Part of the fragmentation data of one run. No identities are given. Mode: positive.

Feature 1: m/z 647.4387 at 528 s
Masse 647.4432 Int. 999
Masse 89.0559 Int. 500
Masse 133.0799 Int. 466
Masse 175.0965 Int. 306
Masse 177.1144 Int. 238
Masse 397.2531 Int. 209
Masse 221.1341 Int. 194
Masse 209.1240 Int. 184
Masse 259.2012 Int. 184
Masse 322.2659 Int. 155
Masse 212.1335 Int. 150
Masse 234.1886 Int. 150
Masse 622.1968 Int. 150
Masse 121.0757 Int. 145

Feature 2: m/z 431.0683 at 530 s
Masse 415.0370 Int. 999
Masse 344.9747 Int. 643
Masse 417.0412 Int. 290
Masse 345.9802 Int. 213
Masse 416.0473 Int. 180
Masse 346.9655 Int. 106
Masse 371.2362 Int. 102
Masse 109.0673 Int. 97
Masse 121.0638 Int. 93
Masse 327.9753 Int. 83
Masse 415.2546 Int. 83
Masse 91.0531 Int. 79
Masse 133.0843 Int. 72
Masse 431.0656 Int. 68

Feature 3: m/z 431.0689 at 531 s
Masse 415.0352 Int. 999
Masse 344.9766 Int. 462
Masse 416.0395 Int. 313
Masse 417.0339 Int. 269
Masse 91.0535 Int. 172
Masse 345.9765 Int. 158
Masse 346.9727 Int. 119
Masse 89.0546 Int. 114
Masse 428.2346 Int. 114
Masse 133.0838 Int. 93
Masse 347.9765 Int. 82
Masse 345.0114 Int. 76
Masse 431.0648 Int. 75
Masse 311.2990 Int. 73

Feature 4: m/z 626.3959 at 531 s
Masse 626.3962 Int. 999
Masse 623.4368 Int. 51
Masse 89.0557 Int. 43
Masse 216.0937 Int. 38
Masse 199.0984 Int. 34
Masse 553.3115 Int. 34
Masse 155.0653 Int. 33
Masse 287.1455 Int. 32
Masse 503.8182 Int. 31
Masse 232.0940 Int. 30
Masse 572.3243 Int. 30
Masse 616.5336 Int. 29
Masse 199.9400 Int. 27
Masse 169.0914 Int. 26

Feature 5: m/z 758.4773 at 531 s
Masse 758.4742 Int. 999
Masse 754.5273 Int. 120
Masse 271.1514 Int. 88
Masse 755.5344 Int. 73
Masse 243.1254 Int. 64
Masse 737.4968 Int. 56
Masse 685.3776 Int. 52
Masse 306.1171 Int. 47
Masse 509.2912 Int. 42
Masse 122.0739 Int. 40
Masse 115.0338 Int. 37
Masse 331.1711 Int. 37
Masse 443.3130 Int. 35
Masse 686.3829 Int. 35

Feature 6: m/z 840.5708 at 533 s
Masse 840.5742 Int. 999
Masse 277.2181 Int. 139
Masse 147.0800 Int. 113
Masse 89.0556 Int. 91
Masse 133.0827 Int. 84
Masse 233.1984 Int. 74
Masse 321.2439 Int. 59
Masse 331.1800 Int. 56
Masse 175.0849 Int. 54
Masse 231.1723 Int. 49
Masse 165.0896 Int. 46
Masse 824.5548 Int. 45
Masse 364.7974 Int. 43
Masse 441.2071 Int. 43

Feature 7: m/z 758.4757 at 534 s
Masse 758.4756 Int. 999
Masse 331.1738 Int. 108
Masse 754.5388 Int. 99
Masse 755.5154 Int. 77
Masse 89.0558 Int. 38
Masse 227.1311 Int. 37
Masse 147.0817 Int. 36
Masse 183.0960 Int. 36
Masse 192.1032 Int. 36
Masse 277.2184 Int. 36
Masse 317.9081 Int. 34
Masse 257.1288 Int. 32
Masse 344.8302 Int. 32
Masse 586.2639 Int. 32

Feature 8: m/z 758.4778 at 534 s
Masse 758.4775 Int. 999
Masse 278.2180 Int. 86
Masse 755.5296 Int. 59
Masse 243.1242 Int. 53
Masse 507.2846 Int. 45
Masse 754.5146 Int. 43
Masse 224.9950 Int. 41
Masse 234.1983 Int. 41
Masse 738.5103 Int. 39
Masse 232.0949 Int. 35
Masse 307.0762 Int. 35
Masse 419.2110 Int. 35
Masse 686.3729 Int. 35
Masse 523.2712 Int. 34

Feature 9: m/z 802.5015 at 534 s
Masse 802.5022 Int. 999
Masse 798.5598 Int. 128
Masse 287.1411 Int. 115
Masse 799.5587 Int. 92
Masse 729.4057 Int. 80
Masse 218.0759 Int. 74
Masse 531.2833 Int. 73
Masse 789.5961 Int. 62
Masse 552.3265 Int. 60
Masse 140.0680 Int. 57
Masse 177.1310 Int. 57
Masse 359.2097 Int. 57
Masse 567.3083 Int. 53
Masse 701.4907 Int. 50

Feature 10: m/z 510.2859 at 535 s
Masse 510.2850 Int. 999
Masse 321.2475 Int. 191
Masse 494.2996 Int. 179
Masse 453.2199 Int. 175
Masse 467.3608 Int. 149
Masse 508.3073 Int. 137
Masse 437.2903 Int. 118
Masse 467.0127 Int. 118
Masse 507.3131 Int. 111
Masse 89.0517 Int. 103
Masse 246.9643 Int. 103
Masse 508.7840 Int. 103
Masse 277.2221 Int. 99
Masse 462.6853 Int. 99

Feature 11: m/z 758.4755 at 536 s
Masse 758.4784 Int. 999
Masse 754.5160 Int. 131
Masse 232.0886 Int. 87
Masse 531.2601 Int. 60
Masse 246.1062 Int. 59
Masse 331.1836 Int. 56
Masse 754.4440 Int. 45
Masse 147.0785 Int. 43
Masse 271.1516 Int. 43
Masse 539.2837 Int. 42
Masse 755.1547 Int. 42
Masse 262.0946 Int. 41
Masse 302.1082 Int. 36
Masse 685.4221 Int. 35

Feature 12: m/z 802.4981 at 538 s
Masse 802.5051 Int. 999
Masse 798.5630 Int. 99
Masse 343.1956 Int. 79
Masse 149.1375 Int. 62
Masse 287.1457 Int. 56
Masse 218.0914 Int. 53
Masse 687.1548 Int. 52
Masse 800.5789 Int. 52
Masse 188.0631 Int. 50
Masse 179.1178 Int. 47
Masse 628.1554 Int. 45
Masse 799.5680 Int. 45
Masse 730.4034 Int. 44
Masse 567.2960 Int. 42

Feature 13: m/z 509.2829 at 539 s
Masse 509.2852 Int. 999
Masse 507.2824 Int. 166
Masse 507.3200 Int. 147
Masse 379.1438 Int. 103
Masse 257.1827 Int. 87
Masse 450.2220 Int. 73
Masse 277.2200 Int. 62
Masse 298.7722 Int. 62
Masse 420.8938 Int. 62
Masse 433.2364 Int. 62
Masse 249.1460 Int. 57
Masse 308.2455 Int. 57
Masse 368.2772 Int. 57
Masse 291.2199 Int. 54

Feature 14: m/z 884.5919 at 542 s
Masse 884.5927 Int. 999
Masse 277.2139 Int. 149
Masse 867.5819 Int. 98
Masse 247.2046 Int. 80
Masse 233.1908 Int. 69
Masse 133.0819 Int. 65
Masse 265.1634 Int. 60
Masse 391.0720 Int. 53
Masse 207.0633 Int. 51
Masse 868.5799 Int. 48
Masse 427.1264 Int. 45
Masse 162.1046 Int. 44
Masse 704.0947 Int. 44
Masse 87.0438 Int. 41

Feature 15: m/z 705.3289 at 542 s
Masse 608.2659 Int. 999
Masse 233.1893 Int. 454
Masse 691.4599 Int. 441
Masse 609.2621 Int. 267
Masse 121.0606 Int. 257
Masse 133.0844 Int. 253
Masse 277.2199 Int. 220
Masse 147.0779 Int. 193
Masse 475.2113 Int. 148
Masse 447.2246 Int. 139
Masse 89.0564 Int. 137
Masse 692.4684 Int. 115
Masse 503.2129 Int. 109
Masse 165.0842 Int. 105

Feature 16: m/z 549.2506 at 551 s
Masse 549.2497 Int. 999
Masse 522.2593 Int. 156
Masse 433.1980 Int. 146
Masse 406.2154 Int. 103
Masse 421.2315 Int. 101
Masse 461.2028 Int. 91
Masse 521.2651 Int. 91
Masse 256.9735 Int. 75
Masse 448.2350 Int. 75
Masse 245.0331 Int. 69
Masse 434.2229 Int. 69
Masse 133.0827 Int. 65
Masse 203.0189 Int. 65
Masse 172.9589 Int. 63

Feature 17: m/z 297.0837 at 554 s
Masse 283.0339 Int. 999
Masse 266.9984 Int. 581
Masse 251.0442 Int. 275
Masse 225.0467 Int. 251
Masse 251.0729 Int. 211
Masse 285.0066 Int. 171
Masse 268.0054 Int. 155
Masse 227.0247 Int. 143
Masse 253.0252 Int. 135
Masse 245.0147 Int. 127
Masse 135.0737 Int. 111
Masse 186.9306 Int. 111
Masse 170.0335 Int. 103
Masse 255.0959 Int. 103

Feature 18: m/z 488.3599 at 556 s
Masse 471.3325 Int. 999
Masse 488.3634 Int. 691
Masse 486.1158 Int. 535
Masse 359.2048 Int. 339
Masse 277.2165 Int. 276
Masse 472.3327 Int. 268
Masse 121.0631 Int. 216
Masse 485.1116 Int. 184
Masse 89.0556 Int. 179
Masse 133.0852 Int. 157
Masse 233.1899 Int. 145
Masse 165.0866 Int. 117
Masse 234.1910 Int. 103
Masse 278.2278 Int. 83

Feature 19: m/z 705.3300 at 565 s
Masse 608.2667 Int. 999
Masse 609.2697 Int. 499
Masse 277.2170 Int. 276
Masse 89.0548 Int. 272
Masse 691.4618 Int. 243
Masse 475.2077 Int. 238
Masse 535.2361 Int. 230
Masse 133.0858 Int. 201
Masse 233.1884 Int. 182
Masse 476.2150 Int. 132
Masse 692.4699 Int. 117
Masse 610.2644 Int. 97
Masse 549.2617 Int. 96
Masse 234.1943 Int. 87

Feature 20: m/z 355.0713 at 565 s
Masse 227.1283 Int. 999
Masse 331.3086 Int. 636
Masse 285.0127 Int. 273
Masse 75.0319 Int. 209
Masse 133.0821 Int. 129
Masse 147.0828 Int. 119
Masse 193.0986 Int. 119
Masse 95.0075 Int. 114
Masse 283.0312 Int. 114
Masse 339.2605 Int. 104
Masse 223.9516 Int. 99
Masse 353.2751 Int. 99
Masse 295.0351 Int. 94
Masse 331.2443 Int. 94

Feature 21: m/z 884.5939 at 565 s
Masse 884.5912 Int. 999
Masse 89.0537 Int. 357
Masse 233.1871 Int. 248
Masse 133.0849 Int. 219
Masse 867.5599 Int. 204
Masse 150.0704 Int. 142
Masse 149.0917 Int. 139
Masse 181.0411 Int. 128
Masse 882.2559 Int. 120
Masse 277.2247 Int. 117
Masse 202.0792 Int. 113
Masse 881.6192 Int. 109
Masse 586.3525 Int. 102
Masse 868.5816 Int. 102

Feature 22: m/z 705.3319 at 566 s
Masse 608.2611 Int. 999
Masse 691.4662 Int. 526
Masse 277.2175 Int. 411
Masse 133.0813 Int. 343
Masse 233.1895 Int. 335
Masse 609.2657 Int. 332
Masse 447.2253 Int. 187
Masse 121.0626 Int. 150
Masse 147.0784 Int. 149
Masse 461.1980 Int. 130
Masse 475.2113 Int. 129
Masse 89.0558 Int. 123
Masse 535.2406 Int. 121
Masse 476.2398 Int. 116

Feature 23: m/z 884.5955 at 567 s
Masse 884.5909 Int. 999
Masse 867.5645 Int. 272
Masse 277.2204 Int. 256
Masse 150.0676 Int. 215
Masse 89.0552 Int. 158
Masse 233.1868 Int. 150
Masse 207.1392 Int. 127
Masse 881.6213 Int. 104
Masse 564.7961 Int. 88
Masse 882.6213 Int. 85
Masse 173.1253 Int. 78
Masse 175.0973 Int. 78
Masse 392.9892 Int. 78
Masse 403.8840 Int. 78

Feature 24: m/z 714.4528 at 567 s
Masse 714.4481 Int. 999
Masse 699.5239 Int. 117
Masse 89.0552 Int. 89
Masse 218.0795 Int. 50
Masse 177.1116 Int. 49
Masse 711.4905 Int. 40
Masse 199.0996 Int. 33
Masse 232.0914 Int. 33
Masse 97.0987 Int. 33
Masse 183.1037 Int. 33
Masse 215.0917 Int. 33
Masse 710.5071 Int. 33
Masse 378.8443 Int. 31
Masse 131.0683 Int. 30

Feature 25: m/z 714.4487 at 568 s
Masse 714.4505 Int. 999
Masse 711.4983 Int. 66
Masse 375.2026 Int. 64
Masse 435.2205 Int. 51
Masse 479.2499 Int. 51
Masse 463.2505 Int. 48
Masse 234.1913 Int. 46
Masse 711.8270 Int. 44
Masse 712.1310 Int. 43
Masse 712.4415 Int. 39
Masse 375.2368 Int. 36
Masse 699.5114 Int. 36
Masse 133.0824 Int. 36
Masse 464.2606 Int. 35

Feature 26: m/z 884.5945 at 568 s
Masse 884.5937 Int. 999
Masse 233.1910 Int. 270
Masse 277.2214 Int. 125
Masse 147.0813 Int. 79
Masse 133.0920 Int. 68
Masse 217.1707 Int. 68
Masse 586.8994 Int. 66
Masse 231.1559 Int. 61
Masse 871.3449 Int. 61
Masse 89.0568 Int. 57
Masse 119.0444 Int. 57
Masse 497.2017 Int. 57
Masse 87.0425 Int. 55
Masse 881.5440 Int. 55

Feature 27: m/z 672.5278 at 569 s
Masse 669.4209 Int. 999
Masse 670.4235 Int. 399
Masse 672.5300 Int. 117
Masse 89.0565 Int. 66
Masse 656.5096 Int. 31
Masse 133.0854 Int. 29
Masse 171.0619 Int. 22

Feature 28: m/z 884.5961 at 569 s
Masse 884.5914 Int. 999
Masse 277.2223 Int. 212
Masse 867.5785 Int. 152
Masse 868.5778 Int. 137
Masse 147.0795 Int. 105
Masse 817.4590 Int. 97
Masse 177.1113 Int. 85
Masse 703.9515 Int. 85
Masse 212.9571 Int. 82
Masse 269.1370 Int. 75
Masse 81.0315 Int. 70
Masse 413.9966 Int. 70
Masse 201.0703 Int. 65
Masse 216.0254 Int. 65

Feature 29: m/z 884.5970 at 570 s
Masse 884.5930 Int. 999
Masse 277.2178 Int. 202
Masse 867.5536 Int. 172
Masse 89.0564 Int. 168
Masse 147.0778 Int. 145
Masse 209.1358 Int. 141
Masse 233.1895 Int. 141
Masse 133.0846 Int. 124
Masse 303.2057 Int. 124
Masse 135.1209 Int. 121
Masse 177.1187 Int. 118
Masse 424.8339 Int. 111
Masse 881.5947 Int. 111
Masse 158.0659 Int. 108

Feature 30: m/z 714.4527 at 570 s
Masse 714.4490 Int. 999
Masse 710.5050 Int. 39
Masse 391.1963 Int. 39
Masse 278.2187 Int. 35
Masse 441.7029 Int. 34
Masse 711.5023 Int. 34
Masse 215.0907 Int. 32
Masse 287.1387 Int. 30
Masse 463.2554 Int. 28
Masse 213.1090 Int. 27
Masse 261.1102 Int. 27
Masse 133.0865 Int. 25
Masse 271.1439 Int. 24
Masse 658.2373 Int. 24

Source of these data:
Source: Citrus sinensis
Mass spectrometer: maXis 4G
Extract: ethanol (100%)
Material: leaf
Title: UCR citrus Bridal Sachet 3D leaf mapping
